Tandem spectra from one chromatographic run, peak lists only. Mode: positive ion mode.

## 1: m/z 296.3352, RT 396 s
{"moz": [296.3358, 274.0174, 273.0085, 270.9711, 257.0115, 256.0055, 252.9579, 246.9908, 244.9559, 240.9566, 237.9943, 232.9513, 216.9793, 214.9423, 210.9712, 196.9332, 187.2298, 186.2237, 185.2121, 184.2085, 184.0745, 159.1982, 158.1930, 157.1807, 156.1766, 149.0184, 136.9333, 125.0019, 112.9918, 109.1039, 104.1074, 86.0985],
 "y": [100.0, 4.8, 1.1, 2.1, 1.5, 12.4, 1.7, 1.1, 1.2, 1.5, 1.6, 2.1, 1.5, 4.8, 1.4, 1.9, 1.7, 9.0, 1.2, 6.6, 10.9, 1.2, 12.7, 1.8, 8.0, 1.5, 1.5, 1.3, 1.4, 1.3, 2.7, 1.8]}

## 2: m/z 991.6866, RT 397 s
{"moz": [991.6874, 498.3521, 497.3502, 496.3472, 478.3358, 184.0759, 104.1083],
 "y": [33.9, 6.7, 43.5, 100.0, 6.8, 22.4, 15.8]}

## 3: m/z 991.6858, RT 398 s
{"moz": [991.6861, 498.3519, 497.3497, 496.3466, 478.3356, 184.0759, 104.1083],
 "y": [20.6, 4.9, 30.6, 100.0, 5.1, 16.6, 11.3]}

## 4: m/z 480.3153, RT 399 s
{"moz": [340.2979, 339.2941, 309.3027, 308.2990, 265.2567, 149.1350, 135.1184, 121.1026, 95.0862],
 "y": [26.5, 100.0, 4.4, 17.0, 4.1, 3.2, 4.4, 4.4, 3.4]}

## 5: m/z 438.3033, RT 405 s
{"moz": [438.3042, 420.2934, 364.2654, 285.3029, 284.2986, 267.2909, 266.2878, 155.0123],
 "y": [9.2, 4.0, 6.4, 4.5, 21.7, 21.3, 100.0, 8.1]}

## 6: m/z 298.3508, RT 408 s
{"moz": [298.3508, 187.2275, 186.2242, 184.2087, 159.1960, 158.1925, 156.1767],
 "y": [100.0, 1.5, 12.9, 1.4, 1.2, 13.4, 1.4]}

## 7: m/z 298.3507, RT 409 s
{"moz": [298.3508, 187.2275, 186.2241, 184.2081, 159.1958, 158.1926, 156.1769],
 "y": [100.0, 1.9, 15.9, 1.6, 1.6, 16.1, 1.8]}

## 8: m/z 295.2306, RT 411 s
{"moz": [293.2990, 187.2268, 186.2241, 184.2088, 163.1148, 159.1966, 158.1927, 156.1770, 151.1144, 93.0709],
 "y": [17.9, 3.5, 100.0, 11.7, 3.4, 3.3, 96.8, 12.3, 8.8, 3.8]}

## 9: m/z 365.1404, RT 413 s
{"moz": [365.1402, 363.3401, 363.2596, 363.2301, 335.2964, 334.2907, 322.3118, 319.3044, 184.0804, 165.1383, 163.0756, 153.1057, 133.0994, 121.1031, 105.0386],
 "y": [46.9, 100.0, 5.9, 4.5, 6.3, 16.3, 4.3, 7.0, 3.5, 3.0, 3.4, 3.4, 4.4, 4.0, 4.1]}

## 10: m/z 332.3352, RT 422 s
{"moz": [332.3358, 241.2753, 240.2716, 92.0584, 91.0552],
 "y": [100.0, 14.4, 91.0, 6.3, 62.7]}

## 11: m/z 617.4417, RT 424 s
{"moz": [319.2283, 256.3033, 228.2064, 227.2033, 177.1136, 133.0873, 89.0607],
 "y": [14.6, 3.4, 19.1, 100.0, 8.4, 18.5, 9.8]}

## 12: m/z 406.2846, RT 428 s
{"moz": [360.3035, 311.2546, 227.2062, 185.0833, 184.0761, 177.0908, 161.1425, 157.0156, 139.0046, 129.0194, 114.0677, 111.0057, 107.0862],
 "y": [5.7, 12.0, 6.3, 50.9, 11.5, 4.8, 4.7, 15.1, 6.7, 100.0, 4.8, 4.9, 5.1]}

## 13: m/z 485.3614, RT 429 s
{"moz": [483.3763, 482.3707, 361.2775, 353.2050, 343.3166, 342.3127, 341.3094, 337.2757, 333.2830, 313.2791, 311.3199, 310.3120, 229.2107, 228.2068, 227.2030, 184.0759, 177.1156, 155.0122, 148.9969, 133.0876, 124.0829, 123.0457, 109.1029, 104.1087, 101.0621, 95.0866, 89.0613, 85.1036],
 "y": [3.9, 3.1, 6.0, 3.1, 7.4, 29.6, 72.2, 4.6, 3.9, 4.7, 5.4, 12.2, 3.1, 21.7, 100.0, 5.7, 9.8, 6.5, 4.6, 21.7, 3.6, 15.2, 3.9, 5.0, 3.4, 3.8, 17.8, 5.2]}

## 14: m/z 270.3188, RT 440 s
{"moz": [270.3185, 86.1049, 85.1023, 71.0867, 69.0709],
 "y": [100.0, 1.4, 11.0, 11.3, 1.2]}

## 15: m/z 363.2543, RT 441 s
{"moz": [363.2532, 361.3308, 334.3251, 320.3006, 293.3061, 292.3028, 185.0809, 152.0837, 140.0836, 139.0751, 139.0046, 138.0686, 129.0199, 126.0678, 124.0530, 111.0061, 95.0869, 70.0668],
 "y": [100.0, 34.6, 14.2, 7.7, 14.0, 56.1, 25.3, 31.5, 32.8, 94.5, 19.9, 32.7, 86.2, 53.5, 13.3, 8.5, 12.4, 9.7]}

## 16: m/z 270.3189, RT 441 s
{"moz": [270.3194, 85.1022, 71.0867],
 "y": [100.0, 9.6, 11.7]}

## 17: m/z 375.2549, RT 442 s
{"moz": [375.2549, 335.1896, 185.0827, 157.0179, 149.0149, 139.0048, 131.0039, 129.0187, 115.0870],
 "y": [100.0, 6.5, 12.7, 5.5, 5.8, 7.5, 5.7, 37.5, 6.0]}

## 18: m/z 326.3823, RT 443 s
{"moz": [326.3823, 187.2275, 186.2239, 184.2083],
 "y": [100.0, 2.9, 22.5, 2.4]}

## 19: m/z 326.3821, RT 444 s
{"moz": [326.3824, 187.2271, 186.2240, 184.2082],
 "y": [100.0, 3.1, 23.4, 2.4]}

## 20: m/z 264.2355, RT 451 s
{"moz": [264.2362, 236.2397, 180.1409, 179.1466, 152.1059, 138.0913, 112.0782, 95.0890, 86.0962, 81.0709, 81.0354],
 "y": [100.0, 9.4, 5.4, 9.2, 4.9, 6.6, 10.0, 7.6, 4.9, 4.9, 14.2]}

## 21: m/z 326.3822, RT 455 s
{"moz": [326.3823, 324.3629, 286.3153, 187.2263, 186.2241, 184.2091, 135.1152, 121.1030],
 "y": [100.0, 0.7, 0.9, 1.9, 19.1, 2.0, 0.6, 1.1]}

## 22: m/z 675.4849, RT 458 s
{"moz": [673.4339, 672.4178, 657.3805, 631.4555, 630.4557, 614.3428, 613.3554, 489.3577, 377.2702, 337.2809, 327.2073, 321.2444, 320.2399, 319.2264, 309.1946, 277.2165, 239.1534, 221.1414, 199.1263, 185.0820, 184.0752, 178.1171, 177.1142, 175.1004, 159.1058, 155.1014, 146.0934, 134.0900, 133.0878, 124.0821, 114.0680, 89.0605, 87.0442, 85.1017, 73.0303, 71.0864],
 "y": [12.3, 7.4, 3.5, 6.3, 16.4, 3.9, 11.2, 6.1, 3.5, 3.8, 4.8, 8.1, 4.5, 9.2, 4.4, 4.1, 3.8, 12.0, 4.2, 5.7, 100.0, 3.5, 31.3, 5.9, 3.7, 7.0, 4.6, 3.6, 75.6, 6.2, 5.1, 50.9, 4.4, 3.7, 3.4, 3.4]}

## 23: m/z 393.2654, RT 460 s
{"moz": [393.2651, 362.3238, 322.2465, 321.2435, 303.2314, 195.1245, 133.0877, 89.0605],
 "y": [51.4, 3.7, 17.1, 100.0, 9.2, 8.2, 11.2, 15.8]}

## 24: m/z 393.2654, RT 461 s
{"moz": [393.2668, 391.1746, 362.3177, 348.3082, 322.2467, 321.2439, 303.2330, 195.1266, 177.1144, 151.0980, 133.0869, 89.0610, 71.0870],
 "y": [53.4, 3.1, 7.1, 3.4, 22.7, 100.0, 6.0, 12.3, 3.4, 4.1, 12.9, 13.6, 3.2]}

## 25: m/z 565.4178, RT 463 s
{"moz": [563.4476, 563.3571, 525.2941, 507.2775, 481.2674, 459.2863, 437.2397, 419.2312, 415.2545, 375.2058, 371.2317, 327.2050, 309.1963, 283.1779, 265.1654, 239.1529, 221.1419, 195.1267, 184.0768, 178.1186, 177.1144, 175.0991, 155.1028, 144.0787, 134.0911, 133.0876, 124.0811, 101.0606, 99.0446, 90.0636, 89.0608, 87.0452, 85.1014],
 "y": [4.1, 9.6, 7.7, 3.6, 7.4, 3.8, 6.4, 3.4, 3.9, 3.2, 6.9, 5.6, 3.0, 6.6, 3.3, 3.9, 13.0, 3.3, 5.7, 3.4, 40.9, 4.7, 4.7, 6.7, 5.6, 100.0, 6.2, 5.6, 4.0, 3.3, 55.0, 4.5, 4.4]}

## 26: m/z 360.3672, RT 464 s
{"moz": [360.3667, 358.3536, 269.3073, 268.3038, 129.0206, 92.0596, 91.0554],
 "y": [100.0, 3.3, 16.1, 84.3, 6.3, 5.2, 59.2]}

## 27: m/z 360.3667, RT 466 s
{"moz": [360.3669, 269.3053, 268.3029, 227.2021, 129.0206, 107.0859, 92.0589, 91.0559],
 "y": [100.0, 13.8, 68.8, 2.5, 14.9, 3.0, 6.6, 57.4]}

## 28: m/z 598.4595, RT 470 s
{"moz": [595.4210, 256.2389, 255.2351, 185.0794, 184.0754, 133.0886, 89.0601],
 "y": [3.5, 18.6, 100.0, 9.4, 38.1, 4.5, 4.6]}

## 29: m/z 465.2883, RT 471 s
{"moz": [465.2877, 463.3033, 394.2688, 393.2648, 339.2937, 322.2466, 321.2436, 256.2378, 255.2351, 133.0891],
 "y": [65.9, 4.9, 5.5, 24.4, 4.3, 3.3, 19.3, 10.7, 100.0, 3.0]}

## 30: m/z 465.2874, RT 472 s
{"moz": [465.2868, 463.3069, 395.2755, 394.2693, 393.2648, 339.2907, 322.2470, 321.2426, 303.2324, 256.2383, 255.2349, 185.0444, 183.0433, 155.0124],
 "y": [100.0, 1.8, 1.5, 10.9, 41.7, 2.2, 5.7, 28.1, 4.6, 3.7, 31.9, 1.6, 1.4, 1.4]}

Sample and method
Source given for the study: food metagenome
Instrument: maXis
Preparation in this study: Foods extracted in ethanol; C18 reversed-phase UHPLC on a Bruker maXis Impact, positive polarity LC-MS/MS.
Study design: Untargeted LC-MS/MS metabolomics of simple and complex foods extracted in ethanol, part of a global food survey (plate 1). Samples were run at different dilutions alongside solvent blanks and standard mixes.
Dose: 1x dilution
Method: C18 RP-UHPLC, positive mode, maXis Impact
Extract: ethanol
Material: food
Dataset: FOOD Project - Plate 1
MassIVE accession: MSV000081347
